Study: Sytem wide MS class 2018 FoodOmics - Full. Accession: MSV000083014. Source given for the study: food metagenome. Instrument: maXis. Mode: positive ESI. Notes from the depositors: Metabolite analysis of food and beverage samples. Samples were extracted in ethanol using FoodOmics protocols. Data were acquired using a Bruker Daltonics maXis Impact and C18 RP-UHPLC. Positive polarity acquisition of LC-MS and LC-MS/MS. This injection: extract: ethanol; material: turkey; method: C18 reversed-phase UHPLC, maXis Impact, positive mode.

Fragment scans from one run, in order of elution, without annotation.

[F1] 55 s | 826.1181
(188.0708 28%)
(189.0754 4%)
(205.0971 13%)
(622.0289 100%)
(623.0310 16%)

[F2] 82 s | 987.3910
(156.0770 16%)
(259.0988 5%)
(267.1146 4%)
(285.1187 14%)
(328.1167 5%)
(346.1235 4%)
(384.1876 8%)
(457.1590 9%)
(475.1677 10%)
(476.1715 3%)
(513.2360 6%)
(604.2096 11%)
(605.2104 6%)
(703.2764 3%)
(743.3145 3%)
(969.3775 3%)
(987.3920 100%)

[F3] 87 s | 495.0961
(191.0007 10%)
(209.0131 24%)
(227.0234 38%)
(228.0282 5%)
(245.0342 90%)
(246.0361 9%)
(263.0429 12%)
(343.0516 19%)
(361.0599 100%)
(362.0611 17%)
(363.0641 3%)

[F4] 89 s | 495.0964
(191.0016 14%)
(194.9982 4%)
(209.0136 17%)
(227.0220 43%)
(228.0273 5%)
(245.0325 100%)
(246.0397 7%)
(247.0383 4%)
(263.0431 11%)
(267.1095 5%)
(343.0497 23%)
(361.0591 99%)
(362.0634 23%)
(363.0630 6%)
(422.1975 3%)

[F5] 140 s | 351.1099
(70.0658 9%)
(110.0724 7%)
(117.0592 10%)
(120.0798 14%)
(129.1038 13%)
(148.0478 8%)
(166.0823 7%)
(220.0894 5%)
(234.1044 10%)
(261.1167 13%)
(274.0840 11%)
(289.1100 100%)
(290.1139 19%)
(333.0985 6%)
(351.1096 8%)

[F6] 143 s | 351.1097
(110.0700 5%)
(117.0577 15%)
(120.0792 5%)
(129.1016 6%)
(148.0511 7%)
(187.1096 7%)
(220.0902 4%)
(234.1040 8%)
(248.0829 9%)
(261.1109 12%)
(262.0984 13%)
(274.0863 6%)
(289.1093 100%)
(290.1128 27%)
(291.1184 6%)
(333.0998 4%)
(351.1062 6%)

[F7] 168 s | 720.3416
(129.1021 20%)
(185.0924 13%)
(187.0722 18%)
(203.1014 53%)
(213.0865 16%)
(231.0979 100%)
(233.1489 49%)
(244.1297 14%)
(258.1079 44%)
(270.1095 17%)
(288.1196 25%)
(302.1366 41%)
(341.1454 41%)
(359.1560 78%)
(360.1590 17%)
(401.2031 21%)
(460.2011 19%)
(470.1898 24%)
(472.2371 31%)
(488.2018 43%)
(489.2029 14%)
(490.2493 39%)
(553.2231 13%)
(571.2377 19%)
(587.2709 13%)
(589.2443 29%)
(718.3644 56%)
(720.3408 57%)

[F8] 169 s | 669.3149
(70.0661 5%)
(84.0800 4%)
(86.0973 4%)
(127.0873 16%)
(129.1008 9%)
(136.0754 7%)
(155.0805 15%)
(185.0915 5%)
(187.1416 4%)
(203.1028 100%)
(204.1066 8%)
(230.1520 11%)
(242.1119 10%)
(258.1114 6%)
(260.1244 30%)
(261.1288 6%)
(331.1613 7%)
(343.2366 6%)
(390.1277 4%)
(408.1433 4%)
(421.1724 4%)
(471.2962 4%)
(519.1797 4%)
(556.2607 4%)
(600.3356 8%)
(622.0287 7%)
(660.3049 4%)
(669.3167 14%)

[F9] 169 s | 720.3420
(129.1024 35%)
(187.0732 12%)
(203.1022 26%)
(226.1189 12%)
(231.0978 51%)
(233.1498 17%)
(244.1300 27%)
(258.1083 20%)
(288.1194 14%)
(302.1349 16%)
(341.1458 17%)
(359.1567 55%)
(360.1594 10%)
(401.2041 10%)
(460.2059 10%)
(470.1884 12%)
(472.2403 31%)
(473.2402 10%)
(474.1846 9%)
(488.2009 24%)
(490.2517 38%)
(587.2664 18%)
(589.2447 14%)
(605.2787 21%)
(700.3505 9%)
(702.3325 9%)
(718.3643 100%)
(720.3436 31%)

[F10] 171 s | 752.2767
(157.0623 13%)
(159.0790 14%)
(173.0934 15%)
(183.0745 13%)
(187.0717 18%)
(201.0860 93%)
(252.0987 18%)
(261.0900 37%)
(270.1087 51%)
(272.0870 96%)
(274.1044 32%)
(288.1215 26%)
(290.0992 90%)
(291.1013 14%)
(316.1172 22%)
(333.1444 14%)
(343.1265 17%)
(361.1342 56%)
(367.1245 20%)
(385.1373 88%)
(386.1380 17%)
(403.1482 100%)
(404.1512 23%)
(456.1703 13%)
(474.1848 81%)
(475.1861 25%)
(490.1760 32%)
(603.2272 22%)

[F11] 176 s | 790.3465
(102.0556 32%)
(187.0708 76%)
(197.1288 31%)
(215.1385 79%)
(225.1224 29%)
(229.1195 17%)
(233.1140 44%)
(243.1339 74%)
(286.1401 27%)
(298.1039 56%)
(316.1136 91%)
(354.1646 41%)
(372.1780 35%)
(397.1714 16%)
(411.1888 39%)
(415.1848 25%)
(429.1992 37%)
(445.1575 20%)
(530.2414 30%)
(540.2313 31%)
(541.2337 15%)
(548.2177 23%)
(558.2393 100%)
(559.2453 30%)
(629.3101 16%)
(657.3062 54%)
(658.3121 19%)
(790.3480 94%)

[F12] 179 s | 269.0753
(89.0144 4%)
(91.0551 4%)
(98.0200 30%)
(99.0276 12%)
(103.0541 30%)
(104.0624 6%)
(105.0690 23%)
(107.0254 100%)
(107.0495 5%)
(108.0323 20%)
(112.0188 10%)
(116.0302 30%)
(121.0236 48%)
(121.0646 13%)
(125.0366 8%)
(129.1015 9%)
(130.0284 56%)
(131.0477 9%)
(139.0340 8%)
(141.0427 4%)
(142.0497 5%)
(159.0117 14%)
(177.0219 55%)
(178.0245 5%)
(186.0428 8%)
(195.0330 39%)
(223.0320 5%)
(241.0383 6%)

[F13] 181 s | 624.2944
(215.1392 5%)
(477.9891 5%)
(540.0052 11%)
(558.0170 4%)
(622.0282 100%)

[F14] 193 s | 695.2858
(120.0803 60%)
(121.0826 6%)
(187.0708 14%)
(199.0707 6%)
(205.0802 8%)
(217.0818 16%)
(219.1472 16%)
(227.0658 16%)
(229.1189 10%)
(235.1070 5%)
(245.0767 100%)
(246.0796 9%)
(247.1428 5%)
(304.1492 8%)
(328.1269 4%)
(346.1391 9%)
(364.1474 6%)
(374.1342 11%)
(392.1443 72%)
(393.1470 16%)
(427.1949 4%)
(445.2079 9%)
(463.2145 7%)
(473.2027 7%)
(491.2122 17%)
(492.2174 5%)
(620.2514 7%)
(695.2851 5%)

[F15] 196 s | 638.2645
(102.0533 6%)
(120.0797 70%)
(121.0826 7%)
(148.0611 11%)
(199.0702 11%)
(201.1251 4%)
(217.0809 21%)
(218.0866 4%)
(219.1479 17%)
(227.0646 20%)
(235.1049 6%)
(245.0762 100%)
(246.0793 11%)
(247.1321 16%)
(263.1014 6%)
(284.1563 4%)
(328.1314 6%)
(346.1391 8%)
(364.1472 4%)
(374.1305 13%)
(392.1436 46%)
(393.1465 9%)
(427.1955 3%)
(445.2068 8%)
(463.2217 8%)
(464.2822 3%)
(491.2134 8%)
(638.2678 7%)

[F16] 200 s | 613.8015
(86.0956 31%)
(87.0997 5%)
(110.0713 14%)
(129.1000 7%)
(173.0577 5%)
(185.0914 7%)
(185.1640 100%)
(186.1675 8%)
(187.1431 16%)
(197.1271 8%)
(201.1214 6%)
(213.1587 59%)
(215.1386 10%)
(229.1164 10%)
(239.1132 15%)
(243.1344 7%)
(270.1179 30%)
(271.1197 6%)
(288.1183 6%)
(296.1950 12%)
(303.1629 5%)
(314.2090 8%)
(316.1350 6%)
(328.1852 5%)
(371.1656 22%)
(404.2141 6%)
(432.1354 5%)
(527.2548 11%)

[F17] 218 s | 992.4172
(229.1189 12%)
(244.0936 16%)
(258.1091 11%)
(259.0929 12%)
(344.1378 14%)
(359.1168 14%)
(361.1707 19%)
(372.1770 15%)
(373.1382 11%)
(387.1422 12%)
(472.1999 40%)
(483.2032 10%)
(488.1581 28%)
(502.1766 14%)
(584.2195 14%)
(601.2416 50%)
(602.2378 17%)
(617.1998 39%)
(618.1995 12%)
(712.2736 11%)
(713.2590 11%)
(730.2838 90%)
(731.2853 27%)
(732.2886 11%)
(815.3770 12%)
(843.3625 48%)
(844.3667 23%)
(992.4167 100%)

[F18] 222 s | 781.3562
(86.0956 17%)
(102.0535 6%)
(182.0799 7%)
(215.1372 47%)
(216.1419 6%)
(217.0794 10%)
(243.1311 57%)
(245.0753 74%)
(246.0762 8%)
(286.1767 6%)
(295.1633 23%)
(330.1625 7%)
(340.1479 8%)
(356.1079 11%)
(358.1585 99%)
(359.1571 16%)
(374.1180 30%)
(375.1213 7%)
(423.1833 6%)
(459.2059 36%)
(469.1875 16%)
(487.1987 100%)
(488.2012 15%)
(572.2859 24%)
(600.2831 34%)
(601.2830 12%)
(778.3815 6%)
(781.3522 29%)

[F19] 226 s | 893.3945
(229.0919 62%)
(233.0960 24%)
(261.0880 100%)
(262.0921 13%)
(300.1581 18%)
(328.1603 45%)
(344.1418 67%)
(345.1425 15%)
(374.1729 22%)
(415.1795 27%)
(471.2015 13%)
(473.1880 29%)
(475.1856 12%)
(489.1976 31%)
(568.2576 28%)
(586.2123 25%)
(586.2674 11%)
(604.2227 98%)
(605.2250 38%)
(628.3350 35%)
(657.3032 17%)
(675.2610 16%)
(689.3096 26%)
(717.3049 53%)
(718.3119 15%)
(788.3441 39%)
(789.3442 15%)
(893.3887 85%)

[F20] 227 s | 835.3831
(104.0513 9%)
(129.0999 8%)
(141.1021 8%)
(169.0977 14%)
(171.1476 17%)
(175.1176 22%)
(186.1234 100%)
(187.1260 13%)
(199.1417 13%)
(214.1158 78%)
(215.1198 11%)
(229.1171 8%)
(290.1486 9%)
(345.1556 32%)
(359.1559 12%)
(361.1824 13%)
(474.2175 10%)
(474.2673 8%)
(573.2821 11%)
(628.3351 73%)
(629.3357 21%)
(644.3639 9%)
(672.3513 13%)
(729.3314 11%)
(791.3997 15%)
(792.3999 7%)
(826.3751 8%)
(835.3829 26%)

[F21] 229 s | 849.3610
(199.0707 6%)
(201.1222 7%)
(216.0968 26%)
(226.0806 6%)
(229.1169 12%)
(244.0917 100%)
(245.0787 14%)
(263.1409 6%)
(312.1540 5%)
(315.1647 5%)
(326.1336 8%)
(343.1598 58%)
(344.1472 24%)
(358.1609 9%)
(455.1742 5%)
(457.2260 5%)
(472.2021 20%)
(473.1995 6%)
(483.1701 4%)
(507.2089 9%)
(587.2271 34%)
(588.2301 11%)
(606.2748 5%)
(672.3146 8%)
(683.2864 4%)
(700.3107 23%)
(701.3130 8%)
(849.3622 21%)

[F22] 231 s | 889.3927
(199.1069 6%)
(227.1022 14%)
(263.1404 5%)
(342.1283 80%)
(343.1310 14%)
(359.1537 8%)
(413.1680 6%)
(413.2028 18%)
(441.1967 46%)
(442.1981 11%)
(457.1572 8%)
(510.1788 6%)
(528.1893 27%)
(529.1931 5%)
(554.2814 12%)
(555.2809 7%)
(556.2176 7%)
(599.2621 10%)
(609.2477 4%)
(627.2580 100%)
(628.2617 41%)
(629.2602 6%)
(703.3311 23%)
(704.3329 10%)
(740.3417 37%)
(741.3446 17%)
(742.3475 4%)
(889.3912 20%)

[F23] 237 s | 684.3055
(102.0538 18%)
(104.0524 38%)
(112.0751 16%)
(129.1028 18%)
(147.1134 30%)
(160.0788 100%)
(203.1025 34%)
(205.1003 74%)
(213.0864 15%)
(215.0850 55%)
(229.1191 25%)
(231.0988 54%)
(233.0951 44%)
(241.0813 23%)
(259.0925 61%)
(278.1525 36%)
(344.1269 33%)
(358.1597 35%)
(360.1405 20%)
(370.1248 18%)
(372.1776 16%)
(388.1341 23%)
(391.2365 26%)
(469.1957 13%)
(487.2004 18%)
(520.2768 24%)
(649.3228 30%)
(684.3066 23%)

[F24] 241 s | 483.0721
(218.9974 5%)
(246.9923 15%)
(291.0060 28%)
(292.0104 5%)
(304.0390 15%)
(308.0099 12%)
(309.0149 10%)
(322.0491 5%)
(323.9562 6%)
(325.9505 100%)
(326.9536 20%)
(332.0328 34%)
(333.0349 6%)
(343.9625 9%)
(345.0608 5%)
(346.0526 6%)
(347.0557 83%)
(348.0614 48%)
(349.0516 18%)
(350.0450 10%)
(364.9970 10%)
(383.0085 36%)
(384.0115 8%)
(426.0139 16%)
(439.0472 5%)
(465.0612 14%)
(481.0778 5%)
(483.0720 74%)

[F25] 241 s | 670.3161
(86.0964 10%)
(129.1032 4%)
(136.0752 25%)
(165.0535 11%)
(182.0817 12%)
(185.0931 14%)
(185.1634 4%)
(201.1236 9%)
(213.0873 32%)
(229.1224 5%)
(229.1547 55%)
(230.1585 9%)
(245.0794 4%)
(247.1079 5%)
(253.1184 5%)
(295.1637 5%)
(310.1047 12%)
(328.1135 100%)
(329.1149 14%)
(341.2168 4%)
(344.1465 4%)
(347.0523 5%)
(413.2011 13%)
(441.1966 27%)
(442.1977 8%)
(483.0703 18%)
(484.0757 6%)
(610.3169 5%)

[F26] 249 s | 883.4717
(86.0980 10%)
(129.1012 8%)
(169.0985 15%)
(185.1649 29%)
(213.1589 15%)
(270.1075 45%)
(271.1168 8%)
(302.1349 100%)
(303.1393 20%)
(336.1163 9%)
(355.1976 15%)
(383.1922 18%)
(400.2168 17%)
(454.2303 13%)
(570.3244 12%)
(583.2719 15%)
(626.3306 8%)
(682.3389 16%)
(701.3413 12%)
(753.3839 10%)
(776.8906 78%)
(777.3950 62%)
(777.9000 31%)
(778.3964 15%)
(852.4402 7%)
(871.4507 10%)
(881.9404 8%)
(883.4745 17%)

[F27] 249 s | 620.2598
(86.0961 10%)
(104.0528 4%)
(150.0571 11%)
(185.1641 4%)
(205.0984 4%)
(213.1642 5%)
(231.0979 4%)
(233.0959 4%)
(245.1880 4%)
(245.9364 4%)
(259.0939 7%)
(263.1406 4%)
(289.9464 5%)
(331.9534 7%)
(332.1267 5%)
(351.9573 9%)
(353.9558 4%)
(393.9695 21%)
(413.9752 13%)
(415.9702 14%)
(455.9880 19%)
(457.9870 5%)
(475.9920 20%)
(477.9882 36%)
(478.9898 5%)
(540.0048 100%)
(541.0061 12%)
(558.0148 32%)

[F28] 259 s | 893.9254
(86.0969 8%)
(150.0587 5%)
(185.0916 5%)
(197.1287 10%)
(263.1454 8%)
(270.1073 5%)
(298.1043 10%)
(365.1816 8%)
(383.1923 27%)
(384.1906 5%)
(411.1853 12%)
(413.2039 5%)
(468.2119 6%)
(476.2119 5%)
(494.2248 100%)
(495.2270 32%)
(496.2274 7%)
(512.2352 33%)
(513.2401 9%)
(528.2286 5%)
(588.7798 8%)
(589.2809 6%)
(593.2936 39%)
(594.2946 16%)
(611.3031 9%)
(656.3290 7%)
(785.3740 9%)
(879.3779 4%)

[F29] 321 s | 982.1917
(735.8942 12%)
(736.4069 6%)
(976.1537 5%)
(976.5197 5%)
(982.1896 100%)

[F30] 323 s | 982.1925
(629.3457 8%)
(735.8934 11%)
(976.5170 6%)
(982.1927 100%)
